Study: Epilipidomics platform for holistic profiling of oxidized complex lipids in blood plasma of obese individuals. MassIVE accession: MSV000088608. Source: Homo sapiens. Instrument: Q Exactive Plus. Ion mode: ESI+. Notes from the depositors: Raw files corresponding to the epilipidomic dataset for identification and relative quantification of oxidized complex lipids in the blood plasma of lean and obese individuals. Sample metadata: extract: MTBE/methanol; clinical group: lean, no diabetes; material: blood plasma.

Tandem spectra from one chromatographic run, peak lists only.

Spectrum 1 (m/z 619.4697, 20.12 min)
411.5323 / 6%; 342.8970 / 7%; 199.7996 / 7%; 126.3212 / 6%; 97.7047 / 23%; 71.3696 / 100%; 71.3653 / 17%; 69.0707 / 6%; 53.7653 / 5%

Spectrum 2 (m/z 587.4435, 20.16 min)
280.1682 / 100%; 195.1057 / 90%; 93.0701 / 94%; 82.9832 / 89%

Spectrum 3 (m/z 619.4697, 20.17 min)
288.5792 / 6%; 118.0177 / 6%; 105.9688 / 6%; 97.7084 / 22%; 71.3697 / 100%; 71.3655 / 15%; 53.6082 / 5%

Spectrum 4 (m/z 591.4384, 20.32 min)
407.6792 / 51%; 229.8435 / 40%; 189.8445 / 37%; 95.0862 / 70%; 89.0609 / 43%; 85.1018 / 52%; 83.0867 / 59%; 81.0707 / 74%; 71.0864 / 100%; 69.0706 / 74%; 57.0708 / 72%

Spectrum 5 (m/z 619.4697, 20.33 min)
567.2339 / 80%; 283.2635 / 100%; 98.0554 / 72%; 57.0707 / 73%

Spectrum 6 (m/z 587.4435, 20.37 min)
479.3716 / 94%; 408.7290 / 90%; 89.0079 / 74%; 81.0704 / 100%; 60.9079 / 74%; 58.0898 / 78%; 55.0549 / 84%

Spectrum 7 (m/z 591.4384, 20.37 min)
218.1121 / 81%; 181.0007 / 86%; 109.1011 / 86%; 95.0861 / 100%; 81.0705 / 97%

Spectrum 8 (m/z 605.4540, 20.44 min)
354.3430 / 52%; 237.1094 / 82%; 97.1018 / 78%; 95.0861 / 87%; 83.0863 / 66%; 69.0707 / 100%; 65.9588 / 44%; 57.0708 / 63%

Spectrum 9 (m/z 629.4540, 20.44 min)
231.5914 / 5%; 231.1429 / 5%; 175.8840 / 5%; 97.7100 / 9%; 97.7037 / 13%; 94.4876 / 5%; 89.0602 / 10%; 71.3673 / 100%; 70.4751 / 5%; 51.7349 / 6%

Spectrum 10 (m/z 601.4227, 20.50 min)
537.4348 / 61%; 378.3916 / 68%; 240.9135 / 55%; 209.2639 / 57%; 109.1018 / 100%; 95.0859 / 80%; 91.8823 / 67%

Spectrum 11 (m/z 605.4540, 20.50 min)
579.4088 / 34%; 519.9166 / 29%; 360.8134 / 28%; 237.1101 / 62%; 186.0282 / 27%; 109.1010 / 54%; 95.0859 / 61%; 83.0861 / 43%; 81.0704 / 42%; 73.0655 / 34%; 73.0292 / 51%; 69.0707 / 100%; 67.0550 / 31%; 57.0707 / 55%

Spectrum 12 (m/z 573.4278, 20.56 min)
467.2248 / 100%; 266.8250 / 85%; 161.8369 / 85%; 80.9800 / 72%

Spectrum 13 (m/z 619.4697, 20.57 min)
427.4850 / 100%; 251.0898 / 79%; 233.1420 / 85%; 183.9692 / 78%

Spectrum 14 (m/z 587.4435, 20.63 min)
410.8351 / 84%; 398.7639 / 95%; 395.0461 / 100%; 351.9347 / 93%; 246.7668 / 90%

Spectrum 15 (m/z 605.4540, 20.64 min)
510.1388 / 42%; 384.9690 / 43%; 371.2540 / 54%; 237.1115 / 100%; 129.9026 / 40%; 95.0857 / 59%; 81.0707 / 95%; 75.9070 / 40%; 71.0863 / 51%; 69.0709 / 49%; 57.0709 / 73%

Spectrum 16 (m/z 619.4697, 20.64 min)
549.0937 / 92%; 136.0669 / 80%; 90.0460 / 83%; 70.9024 / 100%; 69.9823 / 87%

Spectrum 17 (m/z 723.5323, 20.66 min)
494.1422 / 5%; 227.9743 / 7%; 201.1970 / 5%; 187.0799 / 5%; 186.0777 / 32%; 185.0768 / 35%; 184.0732 / 100%; 126.0044 / 6%; 125.0001 / 19%; 87.1003 / 8%; 86.0971 / 46%; 81.0707 / 6%; 60.0816 / 6%; 60.0565 / 7%

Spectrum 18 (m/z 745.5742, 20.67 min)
185.0768 / 9%; 184.0732 / 100%; 125.0000 / 16%; 86.0970 / 29%; 60.0816 / 4%

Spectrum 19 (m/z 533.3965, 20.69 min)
526.3356 / 38%; 301.3274 / 40%; 291.0255 / 34%; 263.1628 / 100%; 148.1577 / 41%; 109.1016 / 43%; 107.0497 / 48%; 55.0187 / 56%

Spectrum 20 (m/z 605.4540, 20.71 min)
237.1095 / 100%; 189.0536 / 36%; 109.1012 / 47%; 90.1271 / 32%; 81.0705 / 44%; 69.0706 / 91%; 57.0706 / 79%

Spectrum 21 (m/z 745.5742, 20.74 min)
377.2280 / 8%; 376.2166 / 5%; 185.0770 / 8%; 184.0732 / 100%; 124.9999 / 20%; 86.0971 / 28%; 60.0816 / 6%

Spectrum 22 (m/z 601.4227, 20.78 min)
418.1321 / 34%; 274.8239 / 30%; 109.1015 / 46%; 95.0862 / 52%; 89.0606 / 51%; 81.0700 / 29%; 80.0599 / 31%; 71.0862 / 32%; 57.0707 / 100%; 50.9082 / 26%

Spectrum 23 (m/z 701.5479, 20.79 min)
369.3497 / 54%; 332.7191 / 44%; 315.1944 / 100%; 161.1326 / 43%; 123.1167 / 66%; 109.1015 / 51%; 95.0860 / 66%; 85.1021 / 45%; 83.0863 / 55%; 81.0705 / 84%; 71.0863 / 50%; 69.0706 / 44%; 67.0551 / 59%; 57.0707 / 88%

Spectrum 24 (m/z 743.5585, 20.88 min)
743.5574 / 18%; 375.2137 / 100%; 357.2039 / 12%; 95.0858 / 7%; 81.0704 / 4%

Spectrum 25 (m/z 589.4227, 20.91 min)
522.5658 / 15%; 335.0667 / 13%; 319.1528 / 52%; 299.1237 / 13%; 289.0786 / 18%; 221.1148 / 30%; 213.0328 / 18%; 193.0128 / 100%; 165.8515 / 13%; 95.0864 / 14%; 83.0865 / 13%; 75.9751 / 15%

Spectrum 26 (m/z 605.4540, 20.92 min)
553.2847 / 56%; 340.7837 / 59%; 237.1107 / 81%; 160.8604 / 59%; 95.0860 / 49%; 90.0724 / 49%; 88.9396 / 48%; 81.0699 / 50%; 78.0722 / 49%; 69.0707 / 100%; 57.0708 / 61%

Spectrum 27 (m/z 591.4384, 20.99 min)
455.3697 / 42%; 363.9178 / 50%; 355.3062 / 40%; 95.0859 / 86%; 85.1018 / 35%; 81.0704 / 75%; 71.0862 / 79%; 67.0549 / 46%; 57.0707 / 100%; 55.0553 / 38%

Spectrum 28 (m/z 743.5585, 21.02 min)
743.5564 / 19%; 375.2137 / 100%; 357.2039 / 16%; 184.0733 / 4%; 147.1168 / 5%; 95.0864 / 8%; 81.0706 / 4%

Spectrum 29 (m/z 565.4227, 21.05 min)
463.2211 / 12%; 271.7810 / 12%; 197.1053 / 12%; 196.1021 / 54%; 195.0990 / 100%; 112.8393 / 10%; 109.1016 / 15%

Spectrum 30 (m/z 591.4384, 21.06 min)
537.0934 / 42%; 382.9137 / 51%; 255.2821 / 40%; 181.2244 / 32%; 178.8940 / 35%; 123.1178 / 40%; 95.0858 / 73%; 89.0602 / 47%; 83.0860 / 34%; 81.0704 / 100%; 57.0707 / 81%

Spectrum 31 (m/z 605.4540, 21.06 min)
517.4628 / 100%; 237.1102 / 50%; 73.0292 / 48%; 69.0706 / 37%; 61.0441 / 28%; 57.0708 / 48%

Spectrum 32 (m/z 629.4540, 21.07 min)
337.3400 / 80%; 313.6915 / 82%; 98.9843 / 74%; 89.0604 / 100%; 57.0708 / 78%

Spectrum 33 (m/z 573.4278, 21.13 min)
436.5061 / 64%; 410.8910 / 72%; 297.1458 / 62%; 248.1620 / 60%; 213.0732 / 71%; 111.8647 / 64%; 102.8773 / 63%; 98.9798 / 61%; 95.0863 / 96%; 81.0703 / 100%

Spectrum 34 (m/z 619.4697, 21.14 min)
540.2935 / 40%; 408.8871 / 46%; 385.6591 / 33%; 97.1013 / 39%; 96.8701 / 37%; 95.0859 / 73%; 83.0862 / 43%; 81.0705 / 100%; 69.0707 / 47%; 67.0550 / 84%

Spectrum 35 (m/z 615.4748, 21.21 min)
357.3618 / 39%; 296.7665 / 38%; 274.9011 / 36%; 169.1600 / 56%; 109.1016 / 44%; 105.0008 / 78%; 96.0900 / 43%; 95.0860 / 80%; 89.0603 / 63%; 85.1019 / 42%; 81.0705 / 51%; 71.0863 / 100%; 57.0708 / 58%

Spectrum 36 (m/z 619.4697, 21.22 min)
386.2799 / 38%; 375.9970 / 36%; 227.0786 / 34%; 194.2072 / 35%; 169.2034 / 37%; 123.9011 / 38%; 109.1011 / 52%; 95.0862 / 100%; 83.0860 / 43%; 69.0707 / 67%; 57.0707 / 81%

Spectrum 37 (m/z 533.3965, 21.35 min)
433.1536 / 18%; 345.8219 / 13%; 334.1890 / 14%; 263.1633 / 28%; 179.1063 / 45%; 89.0061 / 16%; 57.0707 / 100%; 50.0359 / 13%

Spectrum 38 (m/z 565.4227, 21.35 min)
334.3711 / 65%; 109.1018 / 65%; 108.9992 / 55%; 71.0863 / 100%

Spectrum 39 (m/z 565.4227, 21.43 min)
310.3101 / 94%; 309.3257 / 17%; 299.3065 / 6%; 282.2789 / 100%; 281.2945 / 19%

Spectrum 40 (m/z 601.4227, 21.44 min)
549.9698 / 32%; 529.6223 / 36%; 233.1151 / 100%; 135.1163 / 32%; 123.9938 / 33%; 95.0860 / 79%; 92.9129 / 32%; 89.0604 / 39%; 83.0864 / 32%; 81.0707 / 78%; 67.0551 / 62%; 61.0808 / 34%; 57.0708 / 78%; 53.9482 / 32%

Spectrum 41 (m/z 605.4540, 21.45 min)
384.9838 / 45%; 266.8934 / 35%; 228.0808 / 43%; 160.0872 / 38%; 109.1016 / 53%; 101.0976 / 32%; 95.0862 / 96%; 89.0496 / 36%; 85.1019 / 56%; 83.0858 / 54%; 81.0704 / 39%; 69.0706 / 72%; 67.0548 / 60%; 57.0707 / 100%

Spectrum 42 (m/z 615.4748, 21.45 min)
578.2659 / 45%; 502.1523 / 54%; 391.1804 / 48%; 239.2001 / 41%; 133.0865 / 55%; 109.1016 / 59%; 95.0861 / 100%; 89.0602 / 74%; 85.1021 / 68%; 71.0862 / 77%; 67.0551 / 43%; 57.0708 / 67%

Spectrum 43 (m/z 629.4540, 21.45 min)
606.3079 / 100%; 396.2921 / 99%; 176.1214 / 94%; 162.1728 / 81%; 157.1660 / 93%; 115.8651 / 92%; 103.9873 / 84%; 89.0598 / 87%; 61.0643 / 98%

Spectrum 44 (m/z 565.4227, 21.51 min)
310.3102 / 91%; 309.3260 / 15%; 282.2789 / 100%; 281.2945 / 12%

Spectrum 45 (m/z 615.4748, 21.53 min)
247.1299 / 100%; 247.0926 / 31%; 239.8782 / 25%; 219.1791 / 30%; 140.8906 / 27%; 95.0859 / 50%; 89.0602 / 49%; 85.1018 / 34%; 71.0861 / 27%; 57.0708 / 46%

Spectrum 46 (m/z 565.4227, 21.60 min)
327.3358 / 6%; 310.3100 / 94%; 310.2740 / 5%; 309.3264 / 17%; 282.2790 / 100%; 281.2951 / 14%; 57.0709 / 5%

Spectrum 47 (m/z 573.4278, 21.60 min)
462.0980 / 96%; 259.7876 / 97%; 95.0861 / 100%; 81.0705 / 91%; 73.0290 / 92%

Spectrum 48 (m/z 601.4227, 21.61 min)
243.7904 / 67%; 119.8582 / 59%; 95.0864 / 83%; 89.0601 / 93%; 81.0705 / 100%; 70.0401 / 53%; 55.9940 / 60%

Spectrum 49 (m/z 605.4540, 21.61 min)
442.2687 / 35%; 294.8465 / 30%; 137.9507 / 32%; 109.1013 / 52%; 95.0857 / 38%; 85.1016 / 31%; 79.9335 / 27%; 74.0971 / 53%; 69.0707 / 39%; 67.0548 / 38%; 57.0707 / 100%

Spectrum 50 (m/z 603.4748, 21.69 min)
553.2056 / 69%; 450.0090 / 54%; 443.2959 / 52%; 437.6679 / 57%; 304.9888 / 53%; 224.7760 / 52%; 95.0861 / 100%; 82.9035 / 45%; 81.0707 / 50%; 72.0816 / 74%; 69.0708 / 66%; 67.0546 / 52%

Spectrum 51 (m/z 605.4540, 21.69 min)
482.3958 / 54%; 411.2251 / 52%; 146.9579 / 46%; 109.1011 / 57%; 103.9747 / 47%; 95.0860 / 53%; 83.9224 / 43%; 74.0970 / 54%; 71.0862 / 54%; 57.0708 / 100%

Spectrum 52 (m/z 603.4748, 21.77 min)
521.4986 / 54%; 470.8907 / 63%; 412.3591 / 49%; 135.8213 / 52%; 109.1016 / 60%; 95.0860 / 86%; 83.0863 / 65%; 81.0703 / 100%; 70.8818 / 48%; 69.0706 / 91%; 67.0550 / 47%; 55.0552 / 81%

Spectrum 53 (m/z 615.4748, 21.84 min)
415.2548 / 42%; 335.1536 / 44%; 247.1302 / 45%; 89.0605 / 100%; 84.9116 / 87%; 67.0315 / 40%; 51.9390 / 43%

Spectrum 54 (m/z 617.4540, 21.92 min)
425.8440 / 41%; 86.1120 / 37%; 86.0969 / 100%

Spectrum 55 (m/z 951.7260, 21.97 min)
726.4736 / 89%; 516.6815 / 76%; 269.1997 / 78%; 109.1014 / 100%

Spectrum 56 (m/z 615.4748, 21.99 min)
510.1829 / 42%; 247.1310 / 48%; 157.9862 / 30%; 95.0862 / 87%; 89.0603 / 66%; 85.1018 / 57%; 81.0709 / 51%; 71.0863 / 50%; 69.0707 / 53%; 67.0551 / 53%; 57.0708 / 100%; 50.9759 / 31%

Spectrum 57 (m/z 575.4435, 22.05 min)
188.2175 / 86%; 124.0791 / 100%; 95.0861 / 79%; 71.0860 / 78%

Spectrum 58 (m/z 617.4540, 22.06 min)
592.7562 / 44%; 339.2896 / 86%; 313.2723 / 59%; 301.3286 / 38%; 121.1014 / 45%; 95.0862 / 95%; 86.0971 / 100%; 83.0862 / 41%; 81.0705 / 81%; 79.0550 / 38%; 71.0864 / 66%; 69.0708 / 50%; 57.0707 / 60%; 57.0344 / 39%

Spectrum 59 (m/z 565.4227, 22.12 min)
475.2301 / 41%; 328.8326 / 46%; 310.3086 / 87%; 282.2783 / 100%; 95.0858 / 75%; 83.0857 / 54%; 78.9720 / 38%; 71.0863 / 52%; 57.0708 / 93%

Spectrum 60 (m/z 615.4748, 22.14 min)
481.1755 / 41%; 460.1276 / 38%; 334.9895 / 39%; 327.8445 / 33%; 129.9065 / 35%; 89.0602 / 100%; 84.9118 / 69%; 56.9886 / 33%

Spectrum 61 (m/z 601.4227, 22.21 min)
225.8769 / 46%; 116.9683 / 45%; 114.9155 / 53%; 101.0596 / 52%; 89.0603 / 100%; 80.0184 / 49%; 60.9802 / 53%; 55.9754 / 56%

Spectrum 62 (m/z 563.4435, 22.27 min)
434.7240 / 40%; 233.1943 / 39%; 182.0986 / 41%; 165.0824 / 34%; 149.0596 / 48%; 109.1008 / 50%; 107.0495 / 100%; 81.0705 / 43%; 72.9789 / 39%; 69.0706 / 56%; 57.0708 / 70%

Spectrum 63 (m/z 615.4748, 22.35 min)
335.1551 / 7%; 115.7367 / 5%; 97.7098 / 10%; 97.7032 / 16%; 89.0606 / 8%; 81.8662 / 5%; 71.3785 / 100%; 70.4831 / 5%; 56.3479 / 5%

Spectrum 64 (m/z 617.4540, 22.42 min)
456.8509 / 38%; 308.7689 / 42%; 233.2264 / 46%; 86.0969 / 100%; 74.9874 / 33%; 67.0550 / 47%; 64.0333 / 36%

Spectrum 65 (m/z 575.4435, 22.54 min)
565.9562 / 76%; 485.4432 / 67%; 334.7590 / 59%; 329.1134 / 67%; 274.9445 / 59%; 259.1647 / 60%; 202.0112 / 60%; 154.0521 / 62%; 96.1170 / 54%; 95.0860 / 57%; 81.0709 / 100%; 63.0091 / 67%

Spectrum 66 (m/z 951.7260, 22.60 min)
951.7186 / 74%; 313.3200 / 44%; 310.1073 / 34%; 307.9621 / 37%; 179.9365 / 37%; 161.9251 / 38%; 109.1017 / 59%; 97.1016 / 69%; 95.0860 / 100%; 83.0861 / 60%; 81.0706 / 65%; 69.0709 / 49%

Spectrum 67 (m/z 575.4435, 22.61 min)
97.7049 / 23%; 91.7693 / 6%; 85.2342 / 6%; 71.3907 / 100%; 69.0706 / 11%; 61.8756 / 6%; 57.0708 / 7%

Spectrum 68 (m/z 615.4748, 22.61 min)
312.7821 / 36%; 287.9736 / 44%; 212.9197 / 38%; 112.1446 / 32%; 89.0606 / 100%

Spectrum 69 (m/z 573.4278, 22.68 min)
204.2511 / 6%; 174.3143 / 8%; 155.7965 / 5%; 153.5948 / 6%; 136.6705 / 5%; 97.7094 / 14%; 97.7029 / 12%; 71.4266 / 100%; 62.7733 / 6%; 50.1787 / 6%

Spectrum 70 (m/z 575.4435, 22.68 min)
333.7771 / 66%; 218.9026 / 69%; 174.1776 / 67%; 95.0860 / 100%; 81.0708 / 80%; 75.9001 / 53%; 69.0709 / 71%; 67.0550 / 66%; 57.9936 / 56%

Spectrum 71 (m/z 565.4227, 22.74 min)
310.3108 / 46%; 282.2783 / 100%; 214.9645 / 39%; 95.0859 / 60%; 89.0602 / 40%; 81.0706 / 79%; 71.0863 / 42%; 69.0706 / 40%; 57.0708 / 89%

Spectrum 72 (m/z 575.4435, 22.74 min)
565.4948 / 67%; 387.0983 / 68%; 288.0148 / 84%; 138.8819 / 68%; 129.9690 / 57%; 120.9085 / 67%; 95.0858 / 94%; 81.0704 / 100%; 69.0705 / 72%; 67.0548 / 71%; 57.0707 / 82%

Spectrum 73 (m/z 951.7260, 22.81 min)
863.6337 / 62%; 755.2249 / 68%; 375.2148 / 73%; 250.7312 / 51%; 121.1022 / 53%; 97.1019 / 62%; 81.0705 / 100%; 71.0861 / 87%; 67.0549 / 70%

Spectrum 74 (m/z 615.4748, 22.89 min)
249.8211 / 51%; 244.8471 / 46%; 139.9296 / 50%; 89.0603 / 100%; 69.0707 / 51%

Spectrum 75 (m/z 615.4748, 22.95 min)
535.4855 / 54%; 429.5207 / 50%; 120.1530 / 40%; 95.0858 / 59%; 89.0603 / 100%; 72.8830 / 40%

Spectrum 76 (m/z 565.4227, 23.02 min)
503.6912 / 46%; 310.3098 / 100%; 282.2804 / 60%; 237.1327 / 44%; 155.0691 / 43%; 114.1249 / 52%; 108.0302 / 39%; 107.0129 / 48%; 95.0858 / 85%; 89.0601 / 56%; 81.0705 / 71%; 60.9458 / 42%; 57.0707 / 80%

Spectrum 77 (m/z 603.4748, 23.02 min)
543.2837 / 29%; 217.8252 / 30%; 139.8807 / 33%; 121.1011 / 48%; 109.1011 / 68%; 97.1019 / 56%; 95.0859 / 100%; 83.0861 / 96%; 81.0705 / 77%; 69.0707 / 87%; 67.0550 / 43%; 57.0708 / 42%; 55.0550 / 57%

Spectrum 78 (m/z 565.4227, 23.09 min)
366.3126 / 82%; 310.3118 / 79%; 275.0797 / 63%; 180.8968 / 57%; 106.9515 / 73%; 90.9613 / 54%; 85.1016 / 64%; 71.0861 / 87%; 64.9782 / 59%; 57.0709 / 100%

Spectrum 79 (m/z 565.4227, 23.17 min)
282.2789 / 86%; 95.0863 / 48%; 83.0860 / 63%; 81.0708 / 77%; 71.0864 / 100%; 69.0706 / 60%; 57.0706 / 88%

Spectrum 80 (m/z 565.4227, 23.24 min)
458.9607 / 47%; 353.0384 / 38%; 334.8460 / 41%; 310.3092 / 76%; 282.2780 / 100%; 159.9029 / 45%; 108.8943 / 39%; 95.0859 / 97%; 85.1018 / 65%; 83.0860 / 60%; 81.0704 / 67%; 72.0185 / 40%; 69.0706 / 59%; 57.0708 / 76%

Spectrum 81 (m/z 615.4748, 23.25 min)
313.2729 / 34%; 187.2197 / 33%; 144.1227 / 29%; 95.0861 / 57%; 94.8650 / 32%; 89.0603 / 75%; 85.1017 / 40%; 71.0863 / 84%; 57.0708 / 100%

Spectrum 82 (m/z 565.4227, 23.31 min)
324.0787 / 45%; 282.2779 / 100%; 223.2762 / 42%; 109.1015 / 52%; 106.9617 / 38%; 95.0860 / 93%; 89.0599 / 69%; 83.0857 / 45%; 81.0700 / 39%; 71.0861 / 45%; 69.0708 / 55%; 67.0549 / 52%; 57.0708 / 84%

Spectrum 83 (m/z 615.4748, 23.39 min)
516.1934 / 42%; 247.1305 / 100%; 133.0858 / 46%; 115.0023 / 32%; 95.0860 / 85%; 89.0601 / 51%; 85.1016 / 38%; 81.0707 / 43%; 56.9906 / 33%

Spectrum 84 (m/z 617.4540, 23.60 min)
334.9075 / 81%; 295.0722 / 74%; 86.0970 / 100%; 66.8882 / 65%; 63.9450 / 65%

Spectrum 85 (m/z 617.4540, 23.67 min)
435.0346 / 58%; 391.8270 / 53%; 383.1080 / 49%; 330.8370 / 47%; 139.0340 / 60%; 86.0970 / 100%; 69.0709 / 52%; 51.9566 / 46%

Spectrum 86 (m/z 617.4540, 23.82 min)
380.1678 / 44%; 248.1339 / 68%; 247.1290 / 100%; 215.0949 / 44%; 184.1777 / 41%; 86.0971 / 51%; 83.0863 / 46%; 81.0705 / 69%; 69.0706 / 49%; 57.0707 / 64%; 55.0552 / 58%

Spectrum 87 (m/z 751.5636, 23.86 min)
595.4127 / 4%; 227.8147 / 7%; 184.0729 / 4%; 87.1004 / 13%; 86.0970 / 100%

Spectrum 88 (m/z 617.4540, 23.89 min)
513.0382 / 79%; 376.2242 / 74%; 332.8016 / 78%; 121.1004 / 70%; 102.1156 / 64%; 81.0704 / 80%; 69.0707 / 100%; 62.9718 / 75%

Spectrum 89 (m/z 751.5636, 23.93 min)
227.8331 / 6%; 109.1012 / 4%; 87.1003 / 10%; 86.0970 / 100%

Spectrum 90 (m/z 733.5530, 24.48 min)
662.3845 / 5%; 640.2873 / 5%; 227.9651 / 8%; 193.0171 / 5%; 184.0731 / 6%; 121.9990 / 10%; 120.9955 / 100%; 111.0720 / 4%; 102.9851 / 44%; 85.1021 / 5%; 74.9907 / 10%; 73.0288 / 4%; 71.0863 / 14%; 57.0708 / 13%

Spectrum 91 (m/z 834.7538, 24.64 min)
756.1296 / 16%; 739.7074 / 16%; 618.1880 / 17%; 567.5931 / 14%; 457.4619 / 15%; 195.9314 / 14%; 184.0731 / 100%; 173.8111 / 14%; 125.0001 / 14%; 101.9102 / 13%; 86.0970 / 32%; 60.0816 / 14%

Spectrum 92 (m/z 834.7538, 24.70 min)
624.8408 / 15%; 462.0562 / 17%; 309.7133 / 13%; 262.8708 / 18%; 221.9778 / 15%; 184.0736 / 100%; 173.7985 / 13%; 171.9799 / 16%; 161.0311 / 14%; 91.0577 / 28%; 86.0968 / 26%

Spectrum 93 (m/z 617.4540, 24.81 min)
608.3224 / 46%; 561.1579 / 57%; 326.9232 / 55%; 288.8099 / 51%; 177.1566 / 54%; 157.9249 / 52%; 86.0971 / 100%
